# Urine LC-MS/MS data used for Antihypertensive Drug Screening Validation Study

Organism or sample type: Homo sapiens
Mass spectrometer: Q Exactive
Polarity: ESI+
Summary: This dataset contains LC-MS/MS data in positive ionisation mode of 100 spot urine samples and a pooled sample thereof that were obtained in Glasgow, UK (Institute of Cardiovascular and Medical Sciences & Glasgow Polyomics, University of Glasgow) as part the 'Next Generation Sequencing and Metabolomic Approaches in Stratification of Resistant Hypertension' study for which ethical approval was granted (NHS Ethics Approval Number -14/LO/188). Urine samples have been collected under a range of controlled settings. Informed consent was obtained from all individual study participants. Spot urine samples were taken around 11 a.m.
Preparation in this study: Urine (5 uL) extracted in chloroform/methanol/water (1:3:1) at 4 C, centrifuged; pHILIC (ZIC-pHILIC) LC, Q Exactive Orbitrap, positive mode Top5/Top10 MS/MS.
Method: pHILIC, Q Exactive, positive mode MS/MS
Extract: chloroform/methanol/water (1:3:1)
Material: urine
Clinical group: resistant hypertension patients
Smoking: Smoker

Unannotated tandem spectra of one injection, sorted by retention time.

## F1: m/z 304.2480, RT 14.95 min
53.002/5% 55.054/13% 69.070/76% 111.116/100% 199.168/12%

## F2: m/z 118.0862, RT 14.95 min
55.055/41% 56.050/8% 57.034/5% 58.065/5% 67.042/6% 70.065/3% 72.081/19% 80.049/5% 82.065/50% 100.075/63% 100.112/14% 118.086/100%

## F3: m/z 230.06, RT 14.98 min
60.056/72% 63.995/10% 88.990/6% 100.990/6% 108.043/10% 116.001/79% 143.012/5% 161.023/45% 171.007/3% 189.016/100%

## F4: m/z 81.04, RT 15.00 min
53.998/15% 54.034/100%

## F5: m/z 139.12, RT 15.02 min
56.965/100% 94.929/28% 139.123/21%

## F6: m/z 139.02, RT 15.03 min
56.965/100% 94.929/33%

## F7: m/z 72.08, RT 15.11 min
55.055/26% 56.050/2% 57.057/13% 72.081/100%

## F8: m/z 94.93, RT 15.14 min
53.998/36% 54.034/15% 68.050/5% 88.042/2% 94.929/100%

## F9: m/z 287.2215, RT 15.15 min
51.001/3% 53.003/4% 55.055/14% 69.070/91% 111.116/100% 119.904/4% 199.169/5%

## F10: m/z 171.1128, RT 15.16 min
55.055/10% 57.057/12% 72.045/25% 72.081/4% 83.085/6% 84.080/12% 89.071/16% 108.080/10% 111.092/12% 113.107/4% 125.108/100% 154.087/3% 171.114/85%

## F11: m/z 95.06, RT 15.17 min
53.998/100% 54.034/68% 68.050/12% 95.060/91%

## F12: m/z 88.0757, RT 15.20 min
60.081/2% 70.065/57% 71.049/2% 88.075/100%

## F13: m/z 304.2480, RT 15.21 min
53.003/6% 55.055/10% 69.070/71% 83.086/3% 111.116/100% 199.169/12%

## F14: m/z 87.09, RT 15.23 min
53.039/8% 55.966/4% 58.065/5% 70.065/100% 87.092/23%

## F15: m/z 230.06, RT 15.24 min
60.056/75% 63.995/6% 88.990/6% 100.990/7% 108.043/12% 116.001/74% 161.023/39% 189.016/100%

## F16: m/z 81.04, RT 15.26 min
53.998/31% 54.034/100% 60.976/5%

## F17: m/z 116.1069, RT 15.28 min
58.066/46% 59.073/23% 116.107/100%

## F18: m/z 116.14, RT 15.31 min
58.066/100% 59.073/54% 84.081/5%

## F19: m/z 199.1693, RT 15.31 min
53.002/9% 55.055/16% 69.070/100% 83.086/3% 111.116/66% 179.129/6%

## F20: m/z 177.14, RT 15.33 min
84.081/20% 94.065/100% 120.080/14% 177.138/41%

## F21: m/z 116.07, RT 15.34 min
58.066/100% 59.073/48% 84.081/5%

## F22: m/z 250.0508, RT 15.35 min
60.081/18% 104.107/100% 160.966/33% 250.051/58%

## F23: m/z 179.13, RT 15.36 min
70.065/100% 84.081/86% 131.090/55%

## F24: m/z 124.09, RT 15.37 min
53.956/4% 83.061/26% 124.087/100%

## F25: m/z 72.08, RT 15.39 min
55.055/22% 57.058/12% 72.081/100%

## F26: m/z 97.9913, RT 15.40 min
56.965/100% 57.080/10% 59.084/11% 81.045/13% 83.048/93%

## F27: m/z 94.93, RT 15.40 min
53.998/22% 54.034/5% 64.014/2% 75.042/2% 94.929/100%

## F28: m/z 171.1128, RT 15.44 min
55.055/6% 57.058/5% 58.066/4% 72.045/34% 72.080/4% 83.085/3% 84.081/4% 89.071/17% 108.080/12% 111.092/12% 113.107/3% 125.108/100% 171.113/89%

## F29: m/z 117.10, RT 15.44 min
58.066/100% 59.062/13% 59.069/93% 59.073/46% 60.077/49% 85.084/6% 100.112/3%

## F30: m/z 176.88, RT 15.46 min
67.942/4% 84.080/21% 94.065/100% 120.080/17% 134.839/4%

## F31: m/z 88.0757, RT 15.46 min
53.039/2% 70.065/68% 88.076/100%

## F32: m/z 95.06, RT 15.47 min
53.998/100% 54.034/42% 95.060/74%

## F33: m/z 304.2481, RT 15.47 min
53.002/5% 55.055/11% 69.070/72% 111.116/100% 199.168/11%

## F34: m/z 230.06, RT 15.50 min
60.056/96% 61.979/4% 63.995/16% 75.110/3% 88.990/8% 100.990/8% 108.043/11% 116.001/100% 161.023/58% 189.017/99% 190.774/5% 220.780/5%

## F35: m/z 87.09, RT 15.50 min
53.039/7% 58.065/6% 70.065/100% 87.092/21%

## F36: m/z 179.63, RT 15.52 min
56.965/100% 70.065/5% 84.081/8% 97.991/10% 105.033/6% 116.002/16% 134.012/4% 139.017/4%

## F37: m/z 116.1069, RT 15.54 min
58.065/43% 59.073/21% 84.081/2% 116.107/100%

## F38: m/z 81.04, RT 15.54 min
53.998/33% 54.034/100%

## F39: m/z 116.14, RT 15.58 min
58.065/100% 59.073/48% 84.081/4%

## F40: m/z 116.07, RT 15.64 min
58.066/100% 59.073/50% 84.081/5%

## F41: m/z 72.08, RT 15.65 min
53.039/1% 54.416/1% 55.055/29% 55.860/1% 56.050/2% 57.058/10% 63.345/1% 72.081/100%

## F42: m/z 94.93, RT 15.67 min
53.998/29% 54.034/12% 67.080/2% 68.050/4% 94.929/100%

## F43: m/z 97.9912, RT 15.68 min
52.068/8% 56.965/78% 83.048/100% 84.027/9%

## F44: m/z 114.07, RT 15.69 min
56.943/8% 86.060/17% 86.071/100%

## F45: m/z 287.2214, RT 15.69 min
53.003/6% 55.055/15% 69.070/100% 83.906/3% 93.012/4% 95.982/4% 111.117/95% 166.861/4%

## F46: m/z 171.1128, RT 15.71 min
55.055/12% 57.057/11% 70.065/3% 72.044/27% 72.080/4% 83.060/3% 83.086/5% 84.081/6% 89.071/12% 100.112/3% 108.080/13% 111.092/12% 113.108/4% 125.108/98% 171.113/100%

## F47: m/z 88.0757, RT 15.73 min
60.081/3% 70.065/60% 71.049/2% 71.068/2% 88.076/100%

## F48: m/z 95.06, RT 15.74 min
53.998/100% 54.034/43% 68.050/9% 95.060/76%

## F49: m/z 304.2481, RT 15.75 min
53.003/5% 55.054/10% 69.070/71% 111.116/100% 199.169/11%

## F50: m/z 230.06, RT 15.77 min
60.056/64% 61.979/4% 63.995/7% 70.961/3% 88.989/5% 100.989/4% 116.001/68% 143.012/4% 161.023/37% 171.007/4% 189.017/100%

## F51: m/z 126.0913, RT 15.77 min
70.065/16% 98.060/81% 109.076/8% 126.091/100%
